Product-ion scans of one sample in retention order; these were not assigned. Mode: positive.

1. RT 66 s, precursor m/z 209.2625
(123.1176 16)
(133.0018 6)
(134.9717 38)
(137.0560 8)
(147.1156 6)
(149.0584 12)
(159.0471 9)
(163.0546 28)
(165.0136 27)
(167.1022 18)
(177.0287 7)
(181.0483 6)
(190.0460 9)
(191.0066 100)
(192.9691 4)

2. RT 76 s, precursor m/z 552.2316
(386.0016 70)
(387.0091 100)
(387.9917 36)
(389.0291 7)
(445.5232 4)
(478.2185 6)

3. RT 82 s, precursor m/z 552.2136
(209.0435 6)
(386.0137 81)
(387.0081 100)
(387.9837 36)
(388.9887 8)
(447.0060 17)
(477.2532 12)
(478.2395 5)
(488.9039 5)
(489.9136 20)
(490.9416 6)
(505.9382 5)
(508.1635 6)
(509.0417 5)
(515.9218 5)
(532.8577 9)
(533.7444 5)
(534.0064 7)

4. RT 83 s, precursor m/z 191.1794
(130.9279 63)
(147.7472 100)
(165.9669 80)
(176.3967 77)

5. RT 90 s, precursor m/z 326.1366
(235.9291 21)
(237.9390 36)
(253.9604 77)
(255.9756 34)
(265.9425 53)
(266.9416 44)
(278.9425 24)
(279.9927 54)
(280.9763 59)
(283.9314 43)
(292.9240 100)
(294.0051 59)
(296.9577 36)
(297.9501 24)
(308.1703 27)
(308.9643 24)
(310.9072 37)
(311.9391 31)

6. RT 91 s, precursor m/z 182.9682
(123.1060 40)
(135.0515 23)
(141.8902 87)
(149.1304 60)
(150.9908 14)
(153.0803 30)
(159.9220 21)
(163.0612 100)
(163.9538 63)
(164.9543 15)
(166.0355 16)
(180.0530 15)

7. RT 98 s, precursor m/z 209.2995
(105.0359 31)
(117.0216 8)
(123.0675 22)
(130.9446 9)
(133.0586 18)
(134.9552 25)
(138.8657 10)
(147.1362 8)
(148.9932 12)
(158.9370 11)
(163.0626 65)
(165.0876 17)
(166.9651 11)
(177.0444 24)
(181.0688 11)
(188.9434 8)
(191.0360 100)
(193.0626 27)

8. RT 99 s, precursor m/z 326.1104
(240.0017 17)
(251.9957 18)
(253.9435 100)
(255.9401 28)
(265.9724 51)
(266.9728 45)
(279.0050 23)
(279.9565 32)
(281.0042 33)
(283.9356 34)
(286.1172 19)
(286.3471 18)
(292.9086 82)
(293.9343 55)
(294.9582 19)
(296.9850 56)
(310.9221 30)
(311.9275 31)

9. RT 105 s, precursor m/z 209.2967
(103.1156 20)
(105.0580 57)
(107.1076 24)
(108.0216 11)
(123.0613 41)
(131.0225 17)
(133.0308 32)
(135.1438 45)
(149.0170 11)
(151.0770 15)
(159.0273 25)
(163.0349 66)
(165.0604 36)
(167.0480 46)
(175.9562 13)
(176.9765 36)
(190.9955 100)
(193.1100 30)

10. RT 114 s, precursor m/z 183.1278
(123.0990 20)
(137.0188 21)
(141.9474 24)
(143.9350 19)
(145.1125 14)
(150.1101 13)
(151.0880 12)
(153.0060 41)
(154.8655 14)
(157.9216 13)
(163.0893 100)
(163.8830 15)
(165.0618 63)

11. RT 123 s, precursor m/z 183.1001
(113.9593 28)
(121.1165 26)
(137.0567 18)
(139.0025 32)
(139.9187 45)
(140.9341 21)
(141.9057 74)
(143.8862 16)
(145.1409 18)
(146.9904 36)
(155.9616 19)
(156.9594 17)
(159.8377 29)
(163.0807 100)
(164.0325 36)
(165.0775 74)
(173.9541 18)
(180.8967 28)

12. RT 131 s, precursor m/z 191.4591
(154.9891 59)
(157.8652 29)
(163.0219 100)
(171.9827 90)
(172.9597 33)
(177.8656 23)

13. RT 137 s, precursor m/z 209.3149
(105.0731 4)
(116.9882 7)
(123.0993 20)
(133.0801 14)
(134.9310 13)
(135.0939 11)
(147.0082 9)
(159.0298 6)
(163.0228 39)
(165.1347 16)
(177.0079 15)
(179.0882 21)
(181.0849 6)
(191.0351 100)
(193.0016 8)

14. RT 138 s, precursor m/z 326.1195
(114.1233 31)
(192.9859 18)
(227.9906 23)
(254.0084 61)
(255.9629 31)
(265.9619 47)
(266.9714 75)
(279.9971 28)
(280.9753 62)
(283.9549 44)
(292.9139 100)
(293.9560 68)
(296.9877 61)
(306.0688 34)
(307.1047 20)
(308.0530 23)
(310.9665 23)
(311.9793 47)

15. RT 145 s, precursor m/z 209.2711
(105.0272 6)
(121.0808 7)
(123.0179 12)
(132.9513 7)
(134.9997 43)
(137.0842 7)
(149.0845 10)
(150.0095 8)
(158.9638 17)
(163.0528 25)
(165.0903 33)
(173.0846 8)
(176.9745 12)
(177.2141 7)
(179.0373 21)
(180.0374 9)
(191.0327 100)
(192.9325 9)

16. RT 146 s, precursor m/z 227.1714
(151.0738 5)
(167.0715 4)
(183.0049 100)
(184.0420 5)
(207.0460 14)
(208.9998 12)

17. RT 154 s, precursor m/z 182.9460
(111.0219 29)
(121.0160 30)
(123.0841 31)
(125.0217 90)
(131.8968 57)
(139.1018 43)
(141.9404 71)
(142.8651 25)
(152.9644 51)
(154.9273 54)
(158.9340 44)
(159.9329 36)
(163.0861 100)
(163.8967 53)
(166.9362 47)
(171.9278 27)
(173.9886 48)

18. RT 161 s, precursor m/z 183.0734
(119.1462 30)
(135.1464 32)
(137.1289 51)
(139.0527 43)
(140.0714 50)
(141.0379 53)
(141.9932 100)
(149.0537 52)
(151.0408 94)
(159.8687 51)
(160.9122 42)
(162.8060 55)
(163.8994 66)
(165.0044 72)

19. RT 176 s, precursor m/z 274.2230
(242.0229 100)
(243.0283 13)
(256.0074 13)

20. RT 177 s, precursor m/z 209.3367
(123.0744 21)
(131.0341 5)
(133.1371 10)
(135.0483 22)
(135.9531 5)
(137.1413 9)
(159.0310 5)
(163.0392 48)
(165.0382 37)
(166.9935 15)
(170.1164 5)
(176.9718 25)
(177.9594 5)
(181.1471 6)
(191.0522 100)
(193.0165 13)

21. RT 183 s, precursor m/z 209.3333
(105.0976 7)
(107.9590 7)
(123.0609 22)
(133.0928 12)
(135.1047 18)
(136.9915 7)
(149.0073 18)
(149.9596 6)
(159.0799 16)
(162.9997 40)
(165.0457 15)
(166.8394 6)
(167.0954 16)
(177.0109 9)
(181.0822 6)
(191.0441 100)
(192.9605 16)
(193.9902 7)

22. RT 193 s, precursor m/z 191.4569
(154.9907 30)
(169.9593 24)
(172.0057 95)
(189.8652 100)

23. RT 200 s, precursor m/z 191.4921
(135.1154 33)
(141.9904 40)
(145.8969 100)
(150.8344 65)
(161.9898 40)
(171.9715 81)
(189.9539 34)

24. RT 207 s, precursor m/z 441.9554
(209.0434 14)
(231.0098 44)
(232.0393 23)
(233.0130 30)
(310.0072 12)
(380.9224 22)
(381.9953 12)
(395.7885 18)
(411.4951 11)
(418.0051 12)
(418.3941 16)
(418.9797 19)
(422.0351 26)
(422.9216 16)
(423.1169 19)
(423.9359 100)
(424.9430 35)
(441.9540 18)

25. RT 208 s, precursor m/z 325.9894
(227.9986 44)
(253.9350 66)
(265.9410 89)
(266.9401 71)
(279.9540 39)
(280.9885 53)
(283.8785 38)
(284.8948 24)
(286.0665 26)
(292.9011 100)
(294.0165 65)
(296.9484 63)
(297.9640 23)
(306.0789 29)
(306.8926 26)
(308.1456 26)
(310.9546 47)
(311.9926 35)

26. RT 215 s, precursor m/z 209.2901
(105.1159 8)
(123.0818 39)
(133.0695 8)
(135.1092 16)
(137.1551 39)
(149.0589 19)
(160.0842 9)
(163.0339 31)
(163.1957 15)
(164.9381 10)
(165.1144 14)
(167.0424 14)
(176.1313 9)
(176.9920 21)
(181.1082 8)
(189.8114 8)
(191.0496 100)
(192.9784 31)

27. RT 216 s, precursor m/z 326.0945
(235.9990 31)
(251.9064 36)
(253.9770 81)
(255.9374 44)
(265.9386 73)
(266.9833 73)
(279.9424 65)
(280.9716 77)
(281.9442 37)
(283.9167 48)
(292.9057 93)
(293.9343 100)
(296.9006 58)
(306.0908 52)
(307.0604 45)
(308.0194 32)
(310.9474 53)
(311.9053 34)

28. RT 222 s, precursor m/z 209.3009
(105.0926 20)
(109.1141 18)
(123.0707 11)
(132.9352 7)
(135.0151 15)
(147.0526 7)
(148.9381 7)
(153.0871 26)
(159.0850 10)
(161.0222 10)
(163.0416 34)
(165.1372 14)
(167.1013 7)
(176.8781 25)
(177.1493 16)
(181.0427 78)
(191.0516 100)
(193.0474 19)

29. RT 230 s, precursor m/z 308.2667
(158.0164 10)
(166.9738 9)
(192.9619 69)
(231.0490 92)
(232.1369 11)
(244.0314 9)
(249.0694 60)
(260.0228 11)
(263.0579 71)
(264.0660 9)
(266.0142 62)
(267.0991 11)
(270.0578 14)
(283.9171 9)
(288.0646 58)
(288.9857 40)
(290.0830 100)
(291.0901 35)

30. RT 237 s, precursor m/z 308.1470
(193.0225 7)
(247.0408 11)
(271.0539 7)
(289.0538 100)
(290.0494 15)
(291.0428 5)

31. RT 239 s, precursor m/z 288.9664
(189.0436 6)
(201.0868 7)
(205.0213 28)
(215.0586 8)
(225.0744 8)
(227.0740 4)
(229.0333 22)
(230.9967 7)
(233.0183 21)
(243.0758 51)
(246.9980 49)
(253.0020 12)
(261.0331 9)
(271.0537 100)

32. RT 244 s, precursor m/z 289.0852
(164.9635 7)
(189.1027 6)
(201.0724 7)
(204.9902 29)
(209.0957 6)
(215.0401 15)
(226.9902 7)
(229.0095 13)
(230.9985 6)
(232.9832 21)
(243.0786 37)
(244.0444 10)
(246.9491 53)
(248.0402 8)
(253.0448 7)
(269.1906 8)
(271.0316 100)
(272.1061 9)

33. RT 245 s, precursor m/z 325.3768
(139.0898 4)
(157.0562 19)
(253.9470 5)
(289.0680 100)
(290.0340 7)
(307.0552 45)
(308.0924 6)

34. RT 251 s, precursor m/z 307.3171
(111.0807 5)
(246.9846 16)
(271.0580 12)
(289.0670 100)
(290.0718 20)

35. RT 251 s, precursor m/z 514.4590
(192.9950 6)
(228.9049 7)
(246.9667 9)
(270.9763 9)
(289.0753 100)
(290.0512 11)
(307.0831 81)
(308.0478 10)
(325.0255 20)
(326.0813 14)
(333.0225 7)
(334.9883 9)
(352.0629 10)
(353.0365 33)
(354.0155 9)
(504.5648 16)
(505.1190 8)
(505.5173 7)

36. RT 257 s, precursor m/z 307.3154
(111.0811 5)
(243.0453 4)
(246.9993 11)
(271.0612 12)
(289.0718 100)
(290.0493 12)

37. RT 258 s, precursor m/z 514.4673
(289.0390 95)
(290.0289 24)
(307.0919 88)
(308.0757 29)
(325.0462 33)
(325.9928 20)
(353.0273 46)
(353.9896 16)
(453.0781 19)
(454.0365 18)
(455.0071 100)
(455.9241 16)
(477.9382 22)
(494.9824 28)
(495.9798 28)
(496.9784 19)
(497.1845 14)
(499.0251 22)

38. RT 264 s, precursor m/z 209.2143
(103.0148 8)
(119.1118 6)
(123.0424 28)
(131.0737 8)
(133.0880 6)
(135.0781 16)
(137.0220 7)
(147.0005 8)
(149.0470 18)
(155.8030 6)
(163.0679 52)
(165.0249 10)
(167.0249 12)
(177.0189 31)
(179.0763 6)
(190.1258 9)
(191.0333 100)
(191.9281 6)

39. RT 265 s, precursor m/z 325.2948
(114.0956 46)
(157.0487 13)
(193.0281 20)
(209.0247 29)
(253.9262 17)
(263.9392 16)
(265.9431 20)
(266.9343 13)
(268.0437 17)
(280.9217 18)
(289.0451 100)
(290.0515 19)
(292.9046 14)
(293.9252 38)
(296.9387 13)
(306.0411 30)
(307.0503 68)
(307.9593 21)

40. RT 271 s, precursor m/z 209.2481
(105.0626 9)
(110.9901 5)
(121.1148 11)
(123.0633 23)
(133.0085 15)
(135.0523 18)
(137.0328 12)
(149.0198 27)
(151.0210 7)
(159.0135 8)
(163.0685 31)
(165.0425 18)
(166.9497 10)
(177.0737 10)
(189.0929 12)
(191.0351 100)
(192.9774 30)
(199.8969 7)

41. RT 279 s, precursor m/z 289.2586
(204.9907 100)
(205.9883 5)
(228.9993 10)
(232.9829 39)
(243.0437 9)
(247.0231 15)
(271.0598 34)
(272.0222 7)

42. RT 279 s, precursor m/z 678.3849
(343.9766 34)
(389.9557 87)
(390.9742 40)
(394.0857 52)
(449.9343 27)
(468.0725 52)
(470.1244 38)
(476.0246 38)
(494.0027 100)
(497.9410 32)
(560.1128 36)
(570.0348 44)
(570.6097 29)
(617.9509 46)
(631.9891 45)
(641.8953 28)
(660.1024 55)
(661.0455 28)

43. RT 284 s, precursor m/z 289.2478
(205.0201 100)
(206.0140 5)
(215.0622 4)
(229.0188 9)
(231.0264 5)
(232.9895 39)
(243.0926 13)
(247.0067 16)
(271.0267 34)
(272.0474 6)

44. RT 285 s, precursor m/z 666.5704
(341.9674 5)
(534.0589 19)
(547.0179 6)
(548.0125 28)
(549.0266 8)
(586.0377 9)
(602.0476 4)
(611.9991 10)
(613.0568 6)
(630.0341 100)
(631.0363 45)
(632.0310 8)
(648.0455 58)
(649.0729 21)
(650.1368 4)

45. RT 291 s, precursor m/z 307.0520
(219.0299 5)
(259.0782 11)
(287.0540 100)
(288.0298 18)
(289.0327 23)

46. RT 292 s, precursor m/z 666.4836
(333.0090 11)
(359.0218 19)
(360.9921 28)
(534.0200 24)
(535.0236 9)
(548.0289 10)
(552.0144 19)
(576.9717 9)
(578.0359 22)
(595.0142 10)
(603.0918 10)
(623.0527 10)
(630.0353 50)
(631.0469 23)
(647.0500 16)
(648.0150 100)
(649.0546 42)
(650.0221 10)

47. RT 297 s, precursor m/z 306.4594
(111.0927 6)
(232.9398 4)
(247.0069 9)
(259.0787 10)
(271.0736 16)
(287.0427 100)
(288.0239 13)
(289.0417 81)

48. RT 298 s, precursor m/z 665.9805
(327.0404 70)
(328.0659 9)
(341.9408 7)
(361.0556 58)
(362.1054 20)
(419.9834 7)
(533.9488 17)
(547.0180 10)
(548.0114 20)
(552.0247 16)
(586.0316 7)
(623.0503 10)
(630.0436 83)
(631.0653 28)
(646.1132 13)
(647.0898 13)
(648.0538 100)
(649.0898 28)

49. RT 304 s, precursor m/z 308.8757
(111.1287 4)
(123.0452 55)
(141.0862 44)
(150.9808 27)
(151.9752 4)
(157.0168 4)
(159.0774 28)
(169.0370 100)
(170.0620 7)
(245.0948 4)
(246.9970 5)
(249.0580 6)
(263.0717 5)
(273.0426 13)
(289.0786 15)
(291.0578 46)
(292.0881 5)

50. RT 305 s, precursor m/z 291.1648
(123.0498 27)
(166.9758 8)
(176.9991 8)
(180.9966 11)
(192.9967 61)
(194.9457 40)
(213.0391 11)
(217.0298 13)
(221.0255 8)
(227.0454 19)
(230.9576 8)
(245.0806 37)
(247.1157 10)
(249.0042 6)
(255.0760 27)
(263.0632 7)
(273.0610 100)
(274.0846 7)

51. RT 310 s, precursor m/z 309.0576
(123.0377 65)
(124.0614 5)
(141.0614 57)
(151.0305 56)
(159.0673 59)
(160.0655 4)
(168.9951 100)
(170.0378 6)
(192.9987 6)
(194.9929 5)
(220.9846 5)
(249.0573 6)
(263.0742 6)
(273.0822 14)
(291.0558 79)
(292.0303 8)

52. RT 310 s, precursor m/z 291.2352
(123.1086 20)
(163.0793 6)
(167.0297 14)
(181.0154 5)
(189.0115 13)
(193.0133 74)
(194.0346 6)
(194.9947 39)
(199.0526 7)
(213.0534 10)
(215.0246 7)
(216.9994 8)
(227.0606 20)
(231.1026 12)
(245.0633 28)
(255.0499 22)
(273.0710 100)
(274.0940 9)

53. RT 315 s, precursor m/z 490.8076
(169.0342 5)
(291.0608 8)
(309.0748 56)
(310.1249 8)
(335.0508 4)
(336.0458 49)
(337.0278 100)
(338.0331 40)
(478.1136 4)

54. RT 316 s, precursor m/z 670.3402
(336.0159 4)
(380.0418 8)
(381.0054 4)
(408.0042 5)
(460.0440 35)
(461.0569 6)
(478.1091 33)
(479.0973 5)
(554.0055 100)
(555.0106 27)
(572.0165 5)
(572.9833 4)
(606.0516 6)
(652.0522 6)

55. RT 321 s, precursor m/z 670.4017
(318.0803 5)
(336.0515 6)
(380.0286 10)
(382.0256 4)
(408.0644 5)
(460.0589 43)
(461.0588 8)
(475.0100 5)
(476.0084 4)
(478.0599 33)
(479.0599 9)
(552.0266 6)
(554.0160 100)
(555.0063 35)
(572.0098 10)
(572.9657 10)
(606.0864 8)
(651.9985 5)

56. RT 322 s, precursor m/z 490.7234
(168.9980 7)
(192.9757 5)
(291.0612 9)
(309.0644 56)
(310.0673 14)
(335.0760 4)
(336.0497 79)
(337.0556 100)
(338.0293 43)
(478.0753 7)

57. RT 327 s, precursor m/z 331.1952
(191.0124 10)
(232.9999 100)
(233.9493 9)
(285.0984 4)
(289.0179 12)
(313.0527 29)

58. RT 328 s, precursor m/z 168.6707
(123.0357 100)
(159.7088 90)

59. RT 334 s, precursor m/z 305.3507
(195.0162 4)
(218.9442 12)
(229.0359 7)
(230.9964 6)
(237.0294 8)
(241.0715 30)
(242.0229 7)
(247.0074 22)
(259.0543 49)
(260.0250 8)
(269.0541 84)
(270.0210 17)
(286.9990 100)
(288.0283 20)

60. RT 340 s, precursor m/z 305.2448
(206.9962 4)
(217.0653 6)
(218.9954 7)
(229.0284 6)
(230.9943 8)
(236.9897 5)
(241.0846 22)
(247.0674 11)
(259.0640 36)
(260.0566 9)
(262.0221 23)
(263.0034 6)
(269.0097 73)
(270.0431 9)
(277.0712 11)
(287.0186 100)
(287.9977 15)
(289.0186 8)

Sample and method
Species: Fungi
Instrument: amaZon X
Study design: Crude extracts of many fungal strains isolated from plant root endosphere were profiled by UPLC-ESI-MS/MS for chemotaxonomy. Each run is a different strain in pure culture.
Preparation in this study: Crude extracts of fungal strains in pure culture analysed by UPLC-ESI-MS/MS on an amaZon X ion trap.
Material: crude extract of pure fungal culture
Method: UPLC-ESI-MS/MS, amaZon X
Setting: root endosphere isolate
Project: Metabolomics-based chemotaxonomy of root endophytic fungi - UPLC-ESI-MS/MS dataset
Repository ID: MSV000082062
